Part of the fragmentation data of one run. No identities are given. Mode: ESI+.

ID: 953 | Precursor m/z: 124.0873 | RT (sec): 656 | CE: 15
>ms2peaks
50.9235|169
51.0454|285
52.9974|134
53.0720|178
53.9490|178
60.9977|149
62.8907|285
65.8899|133
73.9218|187
84.9932|125
96.8784|374
99.0531|143
106.8733|249
109.0702|348
110.9953|330
114.8540|160
124.0861|716
124.0898|999

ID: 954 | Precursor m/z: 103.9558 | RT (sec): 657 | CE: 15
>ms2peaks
80.5748|999

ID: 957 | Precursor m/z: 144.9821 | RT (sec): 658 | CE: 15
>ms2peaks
62.9297|264
67.9288|120
102.0478|240
103.9547|999
103.9790|120
105.9538|879
106.0009|112
115.0532|192
119.0661|256
133.0717|703

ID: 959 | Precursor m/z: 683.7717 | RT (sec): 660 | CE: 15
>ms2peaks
89.0583|65
243.2566|65
309.0330|95
317.2093|999
408.1730|83
430.7858|109
468.2671|82
478.9640|73
519.4514|98
531.8506|68
559.6356|75
566.9546|77
573.2852|72
633.4082|76
640.3648|72
662.5317|83
679.1042|148
682.0632|132

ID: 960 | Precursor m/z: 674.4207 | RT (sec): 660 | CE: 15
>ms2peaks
81.0718|999
89.0610|998
133.0852|784
269.2198|529
287.1459|725
304.2328|450
344.2326|470
386.2184|500
596.1431|480
598.9146|480
602.2554|500
605.8760|676
631.3692|519
637.1288|695
647.0615|823
657.0794|970
669.7385|460
672.7512|500

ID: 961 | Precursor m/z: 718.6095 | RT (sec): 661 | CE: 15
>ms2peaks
81.0701|539
89.0615|449
237.0638|999
267.1471|696
328.2077|449
403.4852|572
572.4478|449
591.2881|449
592.0318|595
597.4799|550
607.7352|752
642.0679|774
644.8899|494
662.0674|617
683.7885|853
696.0700|628
718.6022|592
718.6168|575

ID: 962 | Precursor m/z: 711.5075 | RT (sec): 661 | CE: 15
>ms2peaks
153.0925|94
342.2323|136
343.2422|92
344.2301|105
344.2528|80
370.3629|92
439.3788|85
459.3055|75
498.8526|83
506.7345|85
612.3841|142
657.0858|105
663.4353|103
672.5397|75
685.7495|114
692.0852|125
700.0694|92
711.5089|999

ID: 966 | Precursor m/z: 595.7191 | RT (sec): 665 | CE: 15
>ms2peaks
80.0531|376
134.0888|338
215.0894|330
331.1678|806
333.1841|999
377.2171|338
442.3633|414
464.6888|361
489.1980|514
553.1682|437
556.4514|353
573.5706|499
576.0453|798
579.3159|453
582.3163|353
587.9323|683
591.2634|483
592.3347|345

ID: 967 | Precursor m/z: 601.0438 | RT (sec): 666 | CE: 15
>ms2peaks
134.0879|361
179.1790|333
188.1015|447
210.1133|476
219.1182|561
291.1494|466
331.2913|390
436.2160|371
436.4066|333
454.1429|342
466.2750|561
500.3528|342
511.9380|999
554.0221|856
558.3950|409
582.7980|666
597.3466|580
599.3790|552

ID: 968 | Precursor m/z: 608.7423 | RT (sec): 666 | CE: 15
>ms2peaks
93.0711|626
176.8724|775
184.0712|401
221.0775|669
221.0861|504
222.0827|358
267.0030|611
298.1899|388
313.2800|552
415.0298|373
443.1774|418
445.8748|552
457.4754|522
496.2691|626
501.3113|731
534.0120|581
535.3663|462
588.0299|999

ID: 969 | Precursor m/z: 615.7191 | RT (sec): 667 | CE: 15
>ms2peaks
89.0587|170
93.0698|357
208.1723|503
248.1373|170
249.1100|187
258.9359|227
371.3247|122
393.2090|162
395.8359|170
403.9861|227
421.2468|227
505.3365|195
553.6875|999
568.6799|211
571.4818|292
582.3940|398
587.3890|187
598.4535|187

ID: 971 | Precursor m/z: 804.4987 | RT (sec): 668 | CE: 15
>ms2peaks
68.9134|8
89.0607|10
113.0621|8
184.0732|32
410.9142|8
541.3423|10
561.0889|9
591.7262|12
738.6956|15
753.6111|9
775.4295|20
780.5136|12
782.4932|13
791.9674|13
792.3234|9
797.5575|8
802.5251|14
804.4980|999

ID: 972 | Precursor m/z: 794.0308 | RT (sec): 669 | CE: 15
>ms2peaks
89.0597|96
133.0857|80
165.0790|53
333.1841|88
463.2492|81
493.9326|51
499.4193|84
500.1583|49
518.9808|64
549.4750|56
698.5666|64
722.6937|67
724.3557|52
752.9846|50
761.4857|62
786.0319|65
789.4451|60
794.0389|999

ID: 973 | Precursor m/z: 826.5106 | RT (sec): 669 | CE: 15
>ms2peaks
89.0821|43
124.9989|66
184.0732|851
340.2053|67
365.2146|45
600.5853|89
602.6949|43
661.4774|48
745.5164|58
760.5302|42
760.9888|37
761.4767|41
766.4424|39
783.6438|41
791.9664|48
799.6211|82
818.1771|42
826.5165|999

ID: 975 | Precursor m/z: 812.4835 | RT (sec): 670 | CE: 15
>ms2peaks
131.0832|129
159.1160|113
184.0751|999
280.9259|145
285.2685|394
367.2054|165
529.3857|123
549.3461|126
716.6545|165
718.0399|126
730.4743|519
730.9750|583
731.4370|116
731.4606|249
731.9901|113
800.4196|343
812.4731|896
812.4955|999

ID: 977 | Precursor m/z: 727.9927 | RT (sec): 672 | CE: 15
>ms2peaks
89.0600|151
133.0861|180
144.0742|143
166.0869|79
243.1219|87
265.1503|102
333.1906|126
358.2396|82
377.2135|97
394.2223|83
419.2193|101
442.8623|80
681.0174|84
686.4366|107
701.3847|105
719.4731|101
719.9894|116
727.9924|999

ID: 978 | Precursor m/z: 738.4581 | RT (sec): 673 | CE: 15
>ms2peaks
127.0832|31
177.0847|30
263.1271|36
345.2022|48
428.1175|32
436.7336|51
467.3750|27
482.5326|29
627.1870|28
663.8021|32
672.4181|38
672.9333|31
694.4310|43
695.4393|92
695.9236|36
708.4443|31
708.4969|29
738.4570|999

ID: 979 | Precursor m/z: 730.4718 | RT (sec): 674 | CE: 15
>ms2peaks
95.0854|269
119.0875|276
184.0685|142
265.1447|269
339.2870|149
408.2333|231
458.3353|149
651.1204|202
664.4297|361
666.4231|235
679.2754|269
687.4217|149
695.9265|231
696.4395|291
708.4686|175
718.4407|205
730.4614|597
730.4772|999

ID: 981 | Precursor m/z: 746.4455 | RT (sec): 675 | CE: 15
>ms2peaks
329.1918|257
369.3488|313
381.2016|352
397.3842|324
416.7475|190
562.5140|257
587.4607|229
600.3708|279
664.9291|201
665.4259|296
665.4422|279
666.9636|246
677.6506|218
680.9167|246
685.3209|268
713.6369|224
730.5277|402
746.4471|999

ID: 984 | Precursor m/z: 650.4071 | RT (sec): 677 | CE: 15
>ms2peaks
83.0789|9
133.0849|19
303.2346|16
422.4367|14
447.1179|17
473.5303|9
479.2557|17
499.6804|11
502.2931|8
513.6237|8
574.6725|14
581.7248|9
604.4136|10
607.3893|9
613.4370|8
617.4863|11
648.6675|12
650.4062|999

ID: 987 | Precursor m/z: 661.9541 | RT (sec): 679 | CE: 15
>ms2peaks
95.0858|243
106.0763|275
247.9556|206
287.7943|307
327.0788|581
369.3443|248
439.1979|729
489.3470|217
491.4693|275
495.2575|664
495.2693|350
551.3286|369
552.3354|346
555.3323|291
586.3223|259
607.3806|338
628.3958|999
658.6673|259

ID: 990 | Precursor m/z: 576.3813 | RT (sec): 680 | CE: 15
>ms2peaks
77.9127|10
184.0007|10
289.9564|8
331.0965|8
335.9922|6
411.1307|6
449.3059|15
462.9989|8
467.3687|7
473.1899|9
480.8354|6
490.7396|10
500.3319|9
503.5707|8
550.1555|11
561.4417|8
568.5184|6
576.3811|999

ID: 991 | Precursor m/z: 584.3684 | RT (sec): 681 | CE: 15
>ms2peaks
72.0434|71
87.0455|46
121.9062|65
135.1358|43
158.1126|61
243.1202|65
302.3029|56
333.2435|72
377.2239|95
377.3146|67
414.6879|76
439.7821|69
479.2461|50
505.7769|115
545.2884|69
558.2325|122
560.2368|63
584.3672|999

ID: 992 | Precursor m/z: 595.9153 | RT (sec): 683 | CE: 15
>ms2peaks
56.9336|423
81.0699|826
93.0693|423
111.0799|423
120.8454|653
171.0669|346
227.8290|576
252.2321|480
263.1949|423
283.2635|596
295.0510|384
310.3202|999
391.7510|788
392.3525|711
463.9052|519
557.4727|423
583.4443|461
595.9178|538

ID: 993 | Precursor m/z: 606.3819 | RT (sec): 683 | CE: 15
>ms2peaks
179.0260|702
189.1681|562
221.0873|515
231.0627|437
281.0507|453
323.1001|421
340.0242|765
384.1445|468
400.9908|562
433.3316|468
439.2019|921
442.3196|999
495.2719|637
537.3923|624
551.3243|671
576.3719|468
590.3716|609
606.3870|546

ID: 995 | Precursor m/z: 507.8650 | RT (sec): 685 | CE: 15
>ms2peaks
115.9216|807
118.1310|848
133.0829|698
163.1493|917
178.1129|712
272.1264|534
287.1822|890
346.3848|630
356.1964|999
371.1201|547
414.9603|616
419.2252|520
422.1000|753
429.4732|835
452.3297|534
463.9114|575
484.4993|903
485.3325|643

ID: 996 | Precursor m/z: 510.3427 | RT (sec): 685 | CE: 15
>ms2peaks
83.9577|67
140.9527|39
239.9029|93
287.3410|35
298.6894|52
325.9190|29
354.9318|46
359.1387|27
364.0733|52
436.0480|66
440.2245|34
457.2841|42
461.9539|53
466.2560|36
474.1107|28
495.6630|53
507.8113|25
510.3416|999

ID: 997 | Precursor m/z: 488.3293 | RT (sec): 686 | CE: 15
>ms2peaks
109.1025|28
127.1121|35
133.1001|31
155.0665|29
179.0358|68
193.1962|44
295.3262|53
309.2108|40
327.2434|88
327.2507|28
328.2550|62
400.9830|32
425.2850|34
453.3511|34
457.8229|29
469.3563|31
488.3268|999
488.3348|725

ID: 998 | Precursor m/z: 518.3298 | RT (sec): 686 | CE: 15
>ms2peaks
69.9075|264
86.0959|746
133.1002|632
238.0168|417
238.2241|860
249.2561|190
250.0564|443
280.7514|190
307.1310|202
362.1783|228
418.2401|569
420.2344|354
432.6539|278
437.1496|329
441.8650|202
442.3579|455
466.3186|999
477.3091|202

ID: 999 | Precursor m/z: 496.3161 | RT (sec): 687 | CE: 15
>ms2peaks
171.0810|250
177.1615|164
184.0704|136
184.0773|298
215.1451|388
228.9852|172
327.0805|999
328.0774|396
328.0846|233
371.2809|284
375.0545|344
384.1400|500
405.3109|233
439.1999|121
441.2157|319
455.3079|284
496.3222|198

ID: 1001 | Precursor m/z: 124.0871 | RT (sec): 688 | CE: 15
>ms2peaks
50.0603|233
51.9592|320
63.8833|222
68.0709|184
69.8923|242
81.0417|162
86.8683|270
90.0727|184
90.9358|184
91.8918|534
91.9804|330
95.8856|320
100.9732|191
107.0582|155
109.0463|204
112.1423|184
119.0873|553
124.0864|999

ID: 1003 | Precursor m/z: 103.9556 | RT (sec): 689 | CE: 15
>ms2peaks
62.8126|359
79.3325|999
100.3329|384

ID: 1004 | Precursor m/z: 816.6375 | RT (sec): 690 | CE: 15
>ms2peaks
86.0981|346
89.0612|177
133.0857|296
184.0721|930
185.0731|120
548.9913|274
693.4776|177
693.4915|557
694.4755|226
709.8092|191
757.4213|481
758.4135|313
758.4287|113
759.4174|113
781.7198|250
799.6027|159
808.4837|266
816.6334|999

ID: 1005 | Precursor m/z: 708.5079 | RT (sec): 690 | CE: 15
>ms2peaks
327.0728|125
342.2359|111
383.1433|183
439.1955|184
439.2035|505
440.2018|200
495.2558|384
495.2651|859
496.2672|467
551.3276|999
552.3270|188
607.3888|543
607.4034|90
608.3893|191
663.4488|832
664.4539|192
665.4532|100
708.5146|111

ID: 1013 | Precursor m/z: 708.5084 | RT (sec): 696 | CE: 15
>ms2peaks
327.0765|137
383.1394|190
384.1463|50
439.2023|397
440.2043|74
495.2638|999
496.2678|338
497.2710|55
551.3258|638
552.3267|172
607.3869|482
608.3922|204
609.3889|42
663.4518|530
664.4544|350
665.4615|95
696.9443|26
708.5104|48

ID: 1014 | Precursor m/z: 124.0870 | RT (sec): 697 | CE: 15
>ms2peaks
57.9636|283
79.0549|547
124.0872|999

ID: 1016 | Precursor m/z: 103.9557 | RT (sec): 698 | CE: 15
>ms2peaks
67.9498|366
79.6655|390
88.7338|999

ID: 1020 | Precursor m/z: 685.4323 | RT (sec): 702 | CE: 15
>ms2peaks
685.4321|999

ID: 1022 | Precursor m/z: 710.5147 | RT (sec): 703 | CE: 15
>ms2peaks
327.0769|91
383.1387|112
384.1422|136
439.2001|219
440.2047|366
441.2110|88
495.2622|373
496.2672|955
497.2712|282
551.3226|93
552.3285|629
553.3321|210
607.3890|107
608.3904|751
609.3938|215
664.4533|999
665.4570|370
710.5154|71

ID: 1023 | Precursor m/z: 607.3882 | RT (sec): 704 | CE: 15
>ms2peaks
251.0447|16
327.0775|450
328.0789|128
383.1391|411
384.1448|136
439.2009|590
440.1861|21
440.2041|134
441.2047|24
495.2629|999
496.2675|341
497.2669|66
551.3254|361
552.3223|41
552.3335|82
553.3369|40
555.2932|32
607.3906|153

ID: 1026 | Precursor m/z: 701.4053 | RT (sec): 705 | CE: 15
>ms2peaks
224.0053|11
256.2089|7
335.2217|14
370.2594|8
383.1357|9
415.6547|7
439.1993|39
495.2603|70
496.4054|10
551.3271|26
551.3368|17
607.3788|15
607.3870|30
626.5968|12
634.7197|10
648.8953|15
663.4476|36
701.4048|999

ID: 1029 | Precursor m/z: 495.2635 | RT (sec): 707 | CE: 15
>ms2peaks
145.9965|42
151.0507|36
184.0741|41
215.0227|110
251.0461|63
291.0538|42
313.2088|40
327.0763|999
328.0799|274
361.1652|44
371.8377|32
383.1377|770
384.1401|257
385.1388|65
439.1931|142
439.2028|575
440.2089|323
495.2659|648

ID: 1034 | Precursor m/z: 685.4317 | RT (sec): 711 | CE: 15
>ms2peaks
82.0062|25
103.0748|48
124.0893|40
247.2395|24
266.9987|24
317.2109|38
319.2299|38
430.0952|39
439.2752|26
454.2605|23
481.0269|33
561.3744|26
623.8602|36
630.7867|24
631.5940|24
634.9819|32
665.4191|60
685.4283|999

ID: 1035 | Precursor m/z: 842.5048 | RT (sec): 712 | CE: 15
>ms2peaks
148.0476|27
184.0732|71
621.4884|33
628.1930|41
659.4325|43
659.4507|33
660.4446|25
660.4585|26
661.4494|33
661.4683|48
783.4337|603
784.4323|180
784.4504|71
785.4359|109
785.4672|27
830.5526|25
830.5713|27
842.5048|999

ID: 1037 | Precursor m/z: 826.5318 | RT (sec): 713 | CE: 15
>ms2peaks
86.0961|101
146.9806|133
184.0747|361
252.7994|30
621.4824|95
622.4938|54
643.4657|999
644.4678|549
645.4689|127
669.4852|42
763.9354|29
767.4572|596
768.4636|341
769.4588|119
779.2443|30
804.5449|31
826.5238|730
826.5388|819

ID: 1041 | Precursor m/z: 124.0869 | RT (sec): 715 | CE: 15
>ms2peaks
102.2549|443
124.0848|999
124.0900|622

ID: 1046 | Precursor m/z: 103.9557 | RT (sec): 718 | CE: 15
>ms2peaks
54.8392|999
57.8566|583
77.8941|624

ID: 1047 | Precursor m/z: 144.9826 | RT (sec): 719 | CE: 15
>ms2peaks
78.0339|417
91.0527|999
91.0565|554
100.0113|329
103.9554|355
103.9596|299
105.9529|250
106.0658|467
118.0675|433
121.0751|400
126.0463|250
132.0648|484

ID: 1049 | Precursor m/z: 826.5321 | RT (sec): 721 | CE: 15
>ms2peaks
86.0954|68
146.9830|78
184.0739|453
457.1274|38
574.3081|42
621.4858|133
643.4659|831
644.4674|509
645.4661|70
649.7673|41
676.5272|43
690.5947|52
767.4436|162
767.4609|431
768.4642|319
793.8225|37
804.5352|49
826.5306|999

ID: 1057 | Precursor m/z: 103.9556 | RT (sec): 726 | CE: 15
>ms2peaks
51.3472|483
61.8021|999
76.2157|516

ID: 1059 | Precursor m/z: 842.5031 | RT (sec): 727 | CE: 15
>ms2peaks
84.9955|108
162.9540|116
184.0741|261
491.7844|119
571.3914|135
657.3141|161
694.9316|129
745.3479|113
767.1149|156
783.4188|257
783.4363|619
784.4165|239
784.4420|379
785.4323|195
829.6558|290
830.5658|127
842.4933|999
842.5084|777

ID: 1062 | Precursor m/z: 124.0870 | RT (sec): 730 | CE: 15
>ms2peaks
83.0608|960
124.0877|999

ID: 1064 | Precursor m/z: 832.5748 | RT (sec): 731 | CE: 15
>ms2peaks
86.0967|135
124.9995|71
178.1209|17
184.0731|999
185.0752|115
186.0794|114
211.2360|28
535.4728|32
544.4047|19
564.4158|24
588.8624|22
591.2344|17
647.3661|16
650.5048|21
747.1957|22
774.6746|18
826.5225|18
832.5814|145

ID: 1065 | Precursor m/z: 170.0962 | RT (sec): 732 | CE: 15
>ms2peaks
83.0881|194
92.0486|273
93.0571|999
131.0713|115
143.0692|280
144.0823|554
152.0634|122
153.0688|338
157.0876|345
158.0837|101
159.1008|388
168.0770|237
168.0805|95
170.0938|604

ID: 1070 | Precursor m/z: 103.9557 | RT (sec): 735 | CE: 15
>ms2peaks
68.9551|916
71.8259|999
86.5853|812

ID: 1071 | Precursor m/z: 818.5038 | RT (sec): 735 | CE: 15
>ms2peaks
86.0972|98
125.0022|47
184.0737|999
185.0750|87
631.9949|34
634.8940|62
635.4389|69
636.4385|70
636.4545|37
645.4906|37
649.5184|31
704.2619|42
759.4337|416
760.4287|49
760.4429|65
761.4399|73
761.4669|35
818.5036|641

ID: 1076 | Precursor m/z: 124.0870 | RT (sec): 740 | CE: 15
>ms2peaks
56.0661|245
83.0614|857
124.0877|999

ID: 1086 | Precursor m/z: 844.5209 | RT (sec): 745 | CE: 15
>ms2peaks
86.0980|17
184.0740|25
395.1029|24
429.4772|21
437.9160|20
477.3305|19
661.4561|61
661.4785|21
662.4588|46
753.2231|16
775.4604|16
785.4486|461
785.4839|19
786.4496|204
786.4684|71
787.4562|81
788.4893|31
844.5201|999

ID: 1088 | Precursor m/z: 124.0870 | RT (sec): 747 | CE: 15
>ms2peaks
58.9616|104
74.6809|123
112.3151|318
114.4770|182
124.0874|999

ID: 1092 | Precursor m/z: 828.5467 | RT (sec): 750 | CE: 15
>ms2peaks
86.0968|38
124.9997|37
146.9820|70
184.0730|324
620.4745|16
623.5007|58
624.5097|28
644.4761|23
645.4798|687
646.4855|333
647.4909|95
769.4728|421
770.4744|152
770.4933|33
771.4365|17
771.4733|21
771.4875|29
828.5463|999

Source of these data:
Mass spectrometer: Waters SYNAPT G2-S
